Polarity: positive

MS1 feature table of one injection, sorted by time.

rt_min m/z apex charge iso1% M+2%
3.75 158.001 3.3e1 - - -
3.77 112.013 1.9e1 - - -
3.80 684.058 6.1e0 - - -
3.81 724.050 2.9e1 - - -
3.81 582.640 2.5e1 - - -
3.81 637.071 1.6e1 - - -
3.81 597.146 4.7e1 - - -
3.81 609.109 3.7e1 - - -
3.81 634.560 2.3e1 - - -
3.81 143.959 1.1e1 - - -
3.81 926.143 9.1e0 - - -
3.81 926.613 7.4e0 - - -
3.82 924.128 2.1e1 - - -
3.82 666.069 6.1e0 - - -
3.84 112.963 1.2e1 - - -
3.85 111.983 1.5e1 - - -
3.85 177.055 1.1e1 - - -
3.85 318.534 8.1e0 - - -
3.86 141.959 4.3e1 - - -
3.86 681.054 2.8e1 - - -
3.86 143.039 1.1e1 - - -
3.86 595.139 2.1e1 - - -
3.86 117.931 7.3e0 - - -
3.87 607.604 4.2e1 - - -
3.87 338.547 3.2e1 - - -
3.87 158.004 2.8e1 - - -
3.87 1216.224 1.9e1 - - -
3.87 115.960 7.1e0 - - -
3.88 597.133 3.5e1 - - -
3.89 601.103 1.8e1 - - -
3.89 156.964 6.1e0 - - -
3.90 600.111 2.6e1 - - -
3.90 159.966 1.4e1 - - -
3.91 341.133 1.2e1 - - -
3.92 128.953 4.1e1 - - -
3.92 349.138 1.3e1 - - -
3.93 633.130 4.5e1 - - -
3.93 1245.222 9.1e0 - - -
3.94 447.089 1.7e1 - - -
3.94 773.206 1.0e1 - - -
3.95 638.127 1.2e1 - - -
3.96 625.151 2.1e1 - - -
3.96 115.967 1.1e1 - - -
3.96 156.965 8.1e0 - - -
3.97 757.204 3.5e1 - - -
3.97 787.204 3.1e1 - - -
3.97 640.273 2.7e1 - - -
3.98 640.757 1.3e1 - - -
3.99 130.011 1.1e1 - - -
4.00 169.978 1.0e1 - - -
4.02 117.935 1.3e1 - - -
4.03 209.156 5.1e1 - - -
4.03 130.006 1.8e1 - - -
4.03 100.509 8.0e0 - - -
4.03 652.800 4.6e1 2 86 -
4.03 337.051 4.3e1 - - -
4.03 186.958 3.6e1 - - -
4.03 110.019 1.3e1 - - -
4.03 145.928 1.2e1 - - -
4.04 158.002 2.6e1 - - -
4.04 208.940 7.1e0 - - -
4.06 666.079 2.0e1 - - -
4.06 620.061 1.9e1 - - -
4.07 1747.331 3.8e1 - - -
4.07 592.610 3.7e1 2 100 -
4.07 1153.241 2.1e1 - - -
4.07 667.079 2.0e1 - - -
4.07 580.157 9.1e0 - - -
4.08 330.548 4.3e1 - - -
4.08 569.449 1.7e1 - - -
4.09 727.199 4.6e1 - - -
4.09 431.248 6.1e0 - - -
4.10 436.009 4.3e1 - - -
4.10 293.072 3.4e1 - - -
4.10 1406.169 2.6e1 - - -
4.13 581.139 2.6e1 - - -
4.14 757.208 1.5e1 - - -
4.14 186.954 3.7e1 - - -
4.14 159.103 2.3e1 - - -
4.14 691.647 1.4e1 - - -
4.14 111.980 1.4e1 - - -
4.16 568.402 1.5e1 - - -
4.16 177.052 6.1e0 - - -
4.17 1183.217 4.3e1 - - -
4.17 619.066 4.2e1 - - -
4.17 330.548 3.5e1 - - -
4.17 114.969 1.0e1 - - -
4.17 131.967 6.1e0 - - -
4.18 587.129 4.3e1 - - -
4.18 664.069 4.2e1 - - -
4.18 610.262 2.1e1 - - -
4.18 1130.301 2.0e1 - - -
4.18 549.134 1.2e1 - - -
4.18 660.077 1.0e1 - - -
4.19 154.993 1.2e1 - - -
4.19 100.506 9.1e0 - - -
4.19 331.039 5.5e0 - - -
4.19 618.543 9.1e0 - - -
4.20 181.047 3.0e1 - - -
4.20 112.015 1.3e1 - - -
